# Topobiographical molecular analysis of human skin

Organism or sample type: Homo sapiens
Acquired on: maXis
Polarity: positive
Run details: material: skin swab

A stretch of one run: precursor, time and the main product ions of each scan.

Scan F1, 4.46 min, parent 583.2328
# mz	int
101.063	88
109.072	102
115.051	78
117.066	122
126.982	78
129.067	75
131.085	254
135.046	78
155.111	108
157.096	75
160.120	78
171.074	78
173.098	91
177.057	75
193.117	78
201.129	85
203.112	81
227.127	108
243.143	88
245.131	78
247.077	81
267.153	163
280.097	95
301.055	85
339.211	132
394.166	91
429.251	81
435.692	85
523.260	85
534.131	78
547.358	78
564.292	78
565.395	81
580.350	200
581.364	166
583.234	999

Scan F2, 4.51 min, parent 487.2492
# mz	int
91.053	71
121.065	71
125.094	73
131.084	54
135.080	77
171.100	97
189.090	62
189.110	114
197.126	75
227.127	919
228.130	135
229.135	64
235.103	51
243.119	112
243.153	49
245.137	424
246.137	54
261.106	77
265.214	60
281.137	69
283.150	75
293.173	90
299.146	244
301.162	60
309.132	69
311.145	51
347.136	56
390.111	62
402.714	51
435.750	52
451.233	229
452.238	58
452.386	51
469.242	999
470.247	225
471.242	129

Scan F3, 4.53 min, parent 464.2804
# mz	int
105.032	167
115.113	87
121.026	84
123.118	87
135.076	174
149.024	483
149.060	392
150.062	134
155.109	84
160.997	87
165.125	156
193.087	509
194.089	131
195.097	84
213.101	98
227.129	287
237.073	134
239.117	127
241.141	338
245.139	156
249.225	87
259.153	316
281.098	120
305.171	87
341.101	236
407.227	94
411.234	334
412.251	102
413.244	124
421.215	87
427.280	91
429.247	999
430.253	385
431.256	102
447.176	91
462.292	87

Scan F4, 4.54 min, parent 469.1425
# mz	int
111.045	30
121.064	28
146.101	28
167.113	32
187.846	30
189.093	28
190.998	27
205.097	27
205.120	27
211.178	28
229.094	28
229.115	27
239.118	28
242.213	32
243.111	30
251.184	39
261.107	67
261.160	27
264.198	27
267.163	35
269.081	29
276.135	27
289.092	28
306.997	28
331.195	28
335.220	46
367.218	46
433.252	60
435.268	37
450.708	33
454.228	34
454.269	33
455.267	29
467.218	32
467.260	91
469.145	999

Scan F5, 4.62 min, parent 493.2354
# mz	int
103.059	39
116.060	45
119.083	53
125.063	70
129.069	38
131.086	88
135.081	38
151.118	39
155.111	41
159.123	43
163.080	39
165.092	45
168.115	50
181.122	38
202.138	51
207.135	46
229.133	38
230.094	43
243.152	39
249.150	38
260.117	45
272.126	39
273.098	39
283.148	51
286.166	41
319.676	43
360.135	43
363.160	39
373.228	39
393.192	48
397.180	39
400.177	45
455.207	43
455.261	41
491.261	76
493.241	999

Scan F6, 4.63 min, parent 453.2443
# mz	int
97.066	100
107.085	100
109.099	151
123.118	88
127.002	107
149.077	100
158.998	103
159.111	88
165.130	111
171.027	92
193.153	103
209.120	103
210.151	92
219.068	100
224.138	92
233.073	215
243.155	92
245.062	127
245.140	103
247.133	88
253.110	88
261.117	143
262.109	96
267.180	88
279.210	96
291.162	111
300.128	107
311.195	92
356.140	103
369.259	103
396.138	92
433.259	107
435.215	103
451.243	131
451.269	155
453.246	999

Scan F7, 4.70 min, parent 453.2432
# mz	int
109.103	53
115.055	58
131.082	56
135.122	51
149.097	53
149.127	58
163.112	53
175.103	56
177.020	58
208.942	53
209.091	53
209.114	84
226.083	53
227.128	118
227.170	60
228.136	53
229.133	53
229.161	88
247.046	58
251.166	74
259.166	53
260.133	60
261.109	53
268.114	60
310.126	70
311.132	56
311.174	67
311.223	53
312.160	56
333.076	51
342.253	56
443.751	58
450.253	84
450.285	56
451.244	160
453.247	999

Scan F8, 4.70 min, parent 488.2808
# mz	int
91.054	47
107.086	64
113.097	53
119.084	49
120.089	49
121.102	49
125.096	95
135.115	125
145.101	78
146.104	51
163.075	51
181.124	64
193.161	58
209.117	115
226.185	55
227.128	999
228.130	99
241.079	53
245.136	253
246.144	62
249.182	68
263.179	55
283.154	347
322.116	49
324.178	49
353.218	55
369.221	60
405.672	51
453.247	701
453.332	95
454.254	253
455.252	70
469.284	62
471.254	84
471.338	60
474.268	49

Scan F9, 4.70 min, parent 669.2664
# mz	int
98.975	93
105.033	174
119.093	89
121.102	89
125.101	93
129.068	116
131.086	120
133.102	135
141.072	89
147.081	93
155.062	96
159.124	93
173.136	108
181.050	100
183.113	127
190.090	89
199.078	100
208.081	104
211.126	89
227.126	147
288.288	143
326.114	96
329.277	123
352.208	150
365.132	116
376.241	166
379.255	108
456.124	93
489.338	93
521.307	104
552.197	93
619.382	96
647.705	100
666.377	123
667.335	162
669.271	999

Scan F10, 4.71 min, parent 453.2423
# mz	int
105.069	54
109.101	106
119.086	57
123.079	54
125.092	59
137.131	59
141.068	74
141.123	64
168.092	62
173.129	62
188.108	59
195.139	62
207.103	59
227.129	172
229.070	57
235.201	57
238.137	59
264.160	66
277.180	59
283.155	150
301.218	64
303.087	64
323.169	57
325.106	57
335.184	59
341.161	57
343.070	69
362.199	57
366.137	57
370.223	62
379.166	59
399.259	57
415.223	118
435.306	93
451.260	190
453.246	999

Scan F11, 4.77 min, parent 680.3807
# mz	int
97.066	50
106.076	46
109.104	56
121.101	50
149.092	80
171.099	50
210.029	48
210.104	50
227.126	64
231.160	48
251.197	46
265.143	52
337.104	342
337.243	46
338.107	131
338.248	50
351.182	46
365.135	999
366.140	175
375.886	52
384.710	50
393.227	46
397.248	52
415.225	48
433.312	46
457.249	88
518.803	48
547.567	48
563.343	54
602.303	50
612.375	58
619.431	56
663.350	56
676.401	48
677.358	52
677.390	56

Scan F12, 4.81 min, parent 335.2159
# mz	int
105.034	23
105.071	21
106.038	24
120.990	22
127.110	23
141.127	25
147.955	25
149.058	132
150.059	78
151.045	24
151.063	26
154.078	22
163.113	30
168.140	22
177.125	26
193.205	26
206.083	23
209.011	29
209.156	29
223.094	24
225.097	26
238.051	22
243.173	25
253.097	22
262.092	25
264.079	22
279.228	35
280.241	26
306.721	22
317.104	25
317.168	24
317.263	22
325.141	22
333.162	34
333.202	105
335.219	999

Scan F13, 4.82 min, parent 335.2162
# mz	int
98.969	36
99.080	34
100.076	33
100.987	34
105.031	50
106.034	55
107.073	34
108.092	34
120.045	34
125.054	37
132.118	34
147.115	31
149.059	104
150.060	148
155.126	37
164.005	31
177.091	33
180.080	33
189.164	31
202.076	36
219.089	34
222.086	34
223.044	33
223.090	58
245.066	31
282.023	41
292.146	34
299.160	33
299.212	48
313.130	31
317.211	44
319.191	55
319.271	37
320.184	33
333.202	146
335.217	999

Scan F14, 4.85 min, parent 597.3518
# mz	int
121.071	50
121.101	50
125.095	64
128.062	55
133.100	52
163.072	103
168.104	57
193.078	59
203.146	50
207.099	52
211.100	59
227.125	123
235.143	62
236.104	55
244.285	59
268.152	55
288.283	59
298.164	52
319.185	62
320.191	59
321.131	59
322.112	52
339.184	62
341.235	52
356.173	57
357.149	55
371.167	57
379.119	59
395.232	59
396.209	52
403.284	52
427.702	59
551.225	52
594.326	73
595.331	91
597.358	999

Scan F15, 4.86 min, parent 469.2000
# mz	int
95.082	53
105.066	129
107.090	48
123.083	55
126.052	50
127.074	53
146.109	59
153.021	53
163.080	50
187.152	53
195.111	48
224.096	50
227.121	92
233.077	120
261.110	50
275.217	50
291.192	50
293.217	50
303.114	57
305.177	48
313.200	48
334.100	59
362.138	48
365.129	50
377.182	48
385.167	55
407.431	55
432.332	53
433.299	55
435.302	55
436.273	112
451.237	59
451.315	48
453.258	55
454.235	48
469.204	999

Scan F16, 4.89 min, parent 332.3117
# mz	int
105.032	364
106.036	41
121.101	39
125.098	50
131.083	72
134.027	39
148.958	43
149.059	999
150.064	108
155.106	63
157.158	43
169.124	52
173.114	50
181.158	41
182.089	45
183.102	46
185.080	46
223.089	45
234.044	45
241.196	46
249.094	46
253.208	43
254.155	45
266.218	41
267.219	43
269.199	50
278.220	54
279.237	67
294.311	43
299.216	67
308.078	43
314.151	54
315.204	78
316.216	45
326.128	45
332.312	154

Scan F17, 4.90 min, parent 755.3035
# mz	int
105.069	63
121.065	68
121.099	63
128.062	68
129.070	71
133.101	93
136.083	68
145.101	90
155.086	93
179.084	63
189.125	93
195.110	120
253.156	139
256.096	65
297.191	87
304.185	68
339.222	65
340.883	65
374.201	87
387.183	76
395.191	65
496.480	79
503.312	71
515.231	103
529.286	65
546.293	93
581.381	73
582.876	65
592.879	65
612.804	82
616.298	90
621.269	65
633.859	71
753.390	125
753.462	109
755.309	999

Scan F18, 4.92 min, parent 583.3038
# mz	int
105.071	67
125.058	60
125.092	83
130.147	58
139.075	58
141.065	58
151.111	62
154.075	62
161.132	58
177.091	55
183.108	55
184.073	72
188.094	58
219.142	55
227.127	79
233.116	60
255.161	97
267.155	76
268.155	102
347.188	67
371.217	74
385.198	60
397.139	60
409.237	65
415.230	88
445.340	55
449.304	55
464.269	74
527.179	58
532.306	58
550.334	62
569.366	65
573.820	58
580.346	65
581.332	197
583.311	999

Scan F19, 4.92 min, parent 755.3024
# mz	int
109.062	86
115.056	75
130.070	86
151.067	72
169.092	75
175.123	89
195.036	78
195.105	78
211.065	78
212.118	75
214.094	86
219.098	78
219.127	78
222.999	72
253.158	131
260.088	81
267.121	75
306.057	72
318.990	83
335.166	101
375.231	75
389.840	75
395.182	101
455.199	78
489.892	78
551.799	75
553.795	78
559.325	75
560.779	86
592.375	83
698.081	81
732.444	78
751.409	95
753.359	83
753.415	128
755.308	999

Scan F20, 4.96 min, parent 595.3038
# mz	int
107.088	63
123.080	97
129.056	54
135.078	52
143.107	61
145.109	61
153.087	95
191.133	54
202.087	68
210.147	54
222.130	91
227.129	106
229.136	63
249.056	66
281.135	77
293.118	57
298.168	57
329.111	70
337.095	86
341.194	57
363.114	75
366.144	54
385.213	70
409.215	54
415.659	57
438.185	54
440.264	66
451.164	54
455.766	54
494.996	54
507.360	54
576.265	57
577.309	63
579.350	59
593.326	143
595.308	999

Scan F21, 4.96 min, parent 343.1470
# mz	int
105.033	436
106.035	68
119.045	49
123.045	53
124.082	37
130.999	42
135.044	49
141.086	37
149.058	44
151.113	42
153.063	57
163.019	40
163.074	999
164.051	40
164.077	211
165.079	79
170.061	39
172.103	44
183.099	51
186.136	39
189.082	37
207.098	40
211.131	48
211.160	48
221.094	44
224.105	46
226.992	37
235.057	40
261.185	42
262.131	39
262.153	42
285.201	46
291.194	59
292.221	40
295.192	40
303.116	66

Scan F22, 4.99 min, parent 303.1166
# mz	int
111.110	44
112.118	36
113.058	55
114.059	46
161.134	40
166.079	36
169.083	44
171.100	38
181.080	84
182.100	36
203.146	44
204.096	48
205.123	51
225.053	27
225.181	46
242.114	40
243.102	38
245.096	48
247.170	57
250.086	38
275.092	38
284.044	38
301.137	107
303.119	999

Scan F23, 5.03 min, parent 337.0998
# mz	int
97.066	32
99.042	27
99.088	28
123.083	38
151.106	27
155.109	36
163.072	35
171.103	27
177.083	35
189.121	31
207.155	27
219.136	27
229.070	28
237.113	34
239.237	27
249.093	31
254.082	27
257.083	41
277.031	27
279.166	31
289.217	28
292.224	31
293.006	29
295.189	32
300.166	38
301.172	28
305.167	28
314.137	28
317.178	28
319.186	46
320.234	29
324.163	32
331.818	28
335.180	45
335.220	101
337.103	999

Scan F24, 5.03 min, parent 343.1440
# mz	int
101.061	34
105.032	324
106.038	105
116.060	37
143.089	36
149.055	39
151.112	44
157.083	36
159.118	46
163.074	999
164.078	170
171.101	42
173.116	42
184.077	46
193.084	41
206.024	41
213.127	37
215.058	39
221.991	34
223.172	36
227.049	34
234.126	42
245.230	42
247.080	39
252.023	39
254.117	47
259.056	39
273.140	56
291.195	34
293.201	42
294.100	41
307.204	37
309.251	37
325.202	41
327.224	36
328.163	41

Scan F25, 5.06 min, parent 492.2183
# mz	int
105.032	306
107.089	84
117.090	557
123.116	80
125.094	80
149.024	84
149.058	999
150.062	84
163.073	164
165.130	80
184.069	118
193.084	359
201.088	84
201.164	94
211.089	90
223.062	80
231.093	87
265.107	143
269.195	84
295.147	90
333.156	80
337.103	132
341.098	560
342.107	132
369.203	84
378.202	84
392.253	104
415.209	101
437.250	80
455.274	80
459.288	97
473.283	97
473.341	80
477.325	101
489.273	129
490.276	94

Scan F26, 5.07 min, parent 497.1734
# mz	int
106.037	26
107.084	21
109.101	26
113.061	23
121.061	21
181.095	27
185.114	26
191.100	26
197.121	21
209.123	21
227.175	21
228.099	26
231.121	38
248.209	21
253.138	57
257.079	21
261.109	86
262.117	21
267.155	24
277.181	40
316.163	24
323.223	23
335.191	28
337.101	22
338.109	34
342.150	34
352.222	23
377.237	23
427.326	25
443.274	31
445.333	24
461.324	24
477.363	26
479.250	27
486.277	24
497.177	999

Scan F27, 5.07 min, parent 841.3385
# mz	int
91.051	99
107.085	108
141.069	99
143.082	55
147.082	80
149.060	53
169.065	53
169.100	85
185.142	67
205.160	53
206.104	67
209.019	69
213.134	53
223.130	55
226.140	53
243.146	57
253.034	53
334.111	60
343.173	85
361.283	64
367.204	62
399.233	53
421.201	80
446.330	60
449.093	55
460.277	78
481.225	76
483.353	57
514.290	57
525.315	80
535.262	60
732.675	55
838.376	78
839.322	92
839.437	55
841.348	999

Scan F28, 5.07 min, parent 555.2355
# mz	int
93.071	98
107.082	81
109.065	72
119.089	84
121.097	75
129.067	75
131.086	70
143.099	70
145.096	101
165.123	70
171.102	84
173.131	104
209.154	75
217.145	78
223.140	72
245.142	107
267.165	78
268.175	90
277.216	70
283.136	78
292.153	72
317.167	75
369.232	75
374.023	75
392.206	78
455.257	93
484.179	75
495.220	75
496.225	72
503.322	127
517.310	101
537.339	116
544.246	78
553.252	84
553.300	98
555.240	999

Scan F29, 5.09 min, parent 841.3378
# mz	int
129.067	127
135.118	88
136.118	64
143.084	91
145.060	61
165.075	61
169.100	61
181.103	130
185.077	64
191.103	91
194.104	78
195.113	103
207.112	91
218.107	66
219.131	64
221.127	110
236.147	91
237.172	64
242.154	71
245.075	61
279.175	125
317.168	61
341.183	61
421.191	91
426.244	78
541.238	103
586.274	64
587.372	64
601.261	91
677.435	78
797.401	69
807.460	66
823.447	66
837.395	103
839.500	69
841.350	999

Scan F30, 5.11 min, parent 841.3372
# mz	int
106.072	100
109.062	143
110.106	96
111.076	96
131.086	89
157.096	100
167.093	96
169.108	135
178.074	166
181.098	131
185.097	131
187.116	96
207.131	158
209.131	96
232.111	89
237.132	89
253.147	96
261.176	120
263.080	147
265.113	104
273.107	93
279.171	139
297.149	89
313.102	89
318.152	96
336.163	96
353.170	89
365.129	96
401.269	89
405.223	100
421.196	93
527.324	108
681.227	108
702.400	96
781.292	100
841.347	999

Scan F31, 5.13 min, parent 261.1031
# mz	int
123.116	638
125.097	500
127.112	722
129.074	694
129.090	583
130.045	777
133.960	777
143.994	583
150.979	638
162.091	666
171.115	610
185.128	583
195.172	555
201.074	527
207.145	694
209.156	749
217.072	610
227.164	832
231.139	749
247.079	999
252.149	749
259.102	444

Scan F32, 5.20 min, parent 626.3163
# mz	int
99.040	436
125.063	400
137.094	836
147.079	472
153.050	400
153.091	472
155.106	400
169.093	472
178.996	400
180.115	454
208.106	472
209.147	563
218.130	418
227.130	436
229.127	491
268.168	418
282.147	454
283.146	691
283.267	400
303.156	472
352.670	436
355.151	436
363.247	418
365.130	563
371.133	491
389.247	418
415.239	582
437.209	600
455.266	999
460.033	582
477.281	672
574.305	418
586.399	418
607.352	563
623.295	436
623.338	582

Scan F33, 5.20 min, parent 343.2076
# mz	int
93.067	60
97.060	55
105.033	513
106.037	123
106.849	58
109.101	75
115.053	65
119.086	53
130.079	63
137.094	103
151.116	60
155.104	250
158.935	73
163.074	999
163.113	60
164.079	95
189.115	145
209.154	68
217.045	58
226.124	68
240.237	60
241.122	58
248.243	60
263.088	60
282.080	63
291.195	108
305.257	63
307.184	58
309.212	105
321.135	55
323.119	68
325.196	60
326.226	140
327.208	68
332.184	68
341.686	65

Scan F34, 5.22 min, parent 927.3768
# mz	int
93.070	91
94.070	64
119.084	86
121.062	91
129.072	62
133.097	64
151.072	79
167.079	62
177.046	64
219.115	162
220.114	98
223.121	62
233.133	91
245.131	62
262.171	64
263.133	67
269.945	69
302.083	64
305.176	102
306.192	74
411.926	64
447.202	112
507.229	110
540.286	79
567.264	126
568.261	81
585.292	91
627.270	72
687.299	110
726.308	64
748.331	79
787.372	64
790.979	72
923.488	119
925.435	69
927.381	999

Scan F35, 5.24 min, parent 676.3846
# mz	int
111.044	98
125.096	197
149.099	92
153.129	88
163.072	141
227.127	160
228.132	92
297.238	128
333.205	151
335.216	220
337.103	747
337.229	124
338.107	134
343.151	124
362.192	118
363.196	134
365.135	999
366.139	210
367.139	98
385.222	102
397.222	134
415.232	154
416.245	108
429.662	95
453.243	269
454.254	115
471.259	285
472.268	102
523.311	88
529.299	98
623.347	308
624.346	138
641.359	115
642.357	102
674.377	239
676.389	226

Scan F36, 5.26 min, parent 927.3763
# mz	int
92.057	69
112.996	61
117.071	74
131.084	95
143.083	112
145.084	66
168.089	69
169.102	102
182.106	95
183.116	95
187.078	66
188.119	69
193.102	105
203.143	64
218.110	64
239.145	107
263.175	97
336.085	66
351.137	64
365.209	89
429.197	84
485.191	72
507.235	107
511.337	69
513.287	92
534.370	64
558.043	64
567.262	97
628.286	125
658.047	69
687.301	125
688.434	69
726.334	74
730.729	87
925.501	64
927.382	999

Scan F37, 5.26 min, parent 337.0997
# mz	int
109.097	34
133.102	33
135.046	44
135.122	31
149.133	30
151.116	41
161.058	39
181.088	39
186.158	33
189.118	36
197.152	41
203.983	31
205.029	33
205.072	33
217.157	30
243.090	34
247.089	34
252.077	31
258.005	41
261.012	38
263.198	36
267.138	34
297.235	31
299.206	30
301.179	30
301.214	34
311.047	31
312.160	30
315.125	45
318.167	30
320.190	36
335.217	77
337.104	999

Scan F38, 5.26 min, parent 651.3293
# mz	int
111.043	79
125.096	82
131.089	76
150.060	76
163.077	85
191.105	145
205.120	82
221.123	79
229.140	76
237.049	79
251.128	76
255.088	107
265.182	89
265.211	76
267.154	73
299.281	92
311.226	79
319.228	73
329.299	92
337.105	999
337.235	98
338.106	237
338.212	79
339.114	139
357.186	79
365.128	82
365.187	82
376.195	76
394.220	98
418.233	85
613.402	92
617.449	82
633.384	92
648.380	101
649.345	145
651.330	300

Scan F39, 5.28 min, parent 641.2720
# mz	int
105.030	48
107.086	65
109.101	38
117.069	43
121.097	38
129.068	50
137.096	82
157.101	67
173.140	42
199.143	42
202.110	40
203.146	42
228.123	48
233.120	47
259.161	42
260.177	43
294.182	42
315.124	73
329.174	63
335.220	98
363.228	42
376.657	43
377.229	55
399.202	40
432.233	47
454.774	47
459.696	45
514.799	40
561.279	67
581.262	40
605.365	52
606.407	45
625.311	40
627.322	48
638.309	50
641.278	999

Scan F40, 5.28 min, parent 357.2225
# mz	int
91.056	51
105.034	367
119.083	37
127.110	47
153.089	52
163.074	999
178.125	43
179.100	45
180.115	43
185.107	39
191.130	41
213.115	43
221.153	47
226.876	37
234.089	51
235.124	37
251.178	39
277.134	37
277.208	37
279.198	35
302.270	39
321.256	43
323.119	37
323.226	31
324.222	41
325.202	39
334.165	54
341.194	37
355.150	41
355.275	41
357.227	171
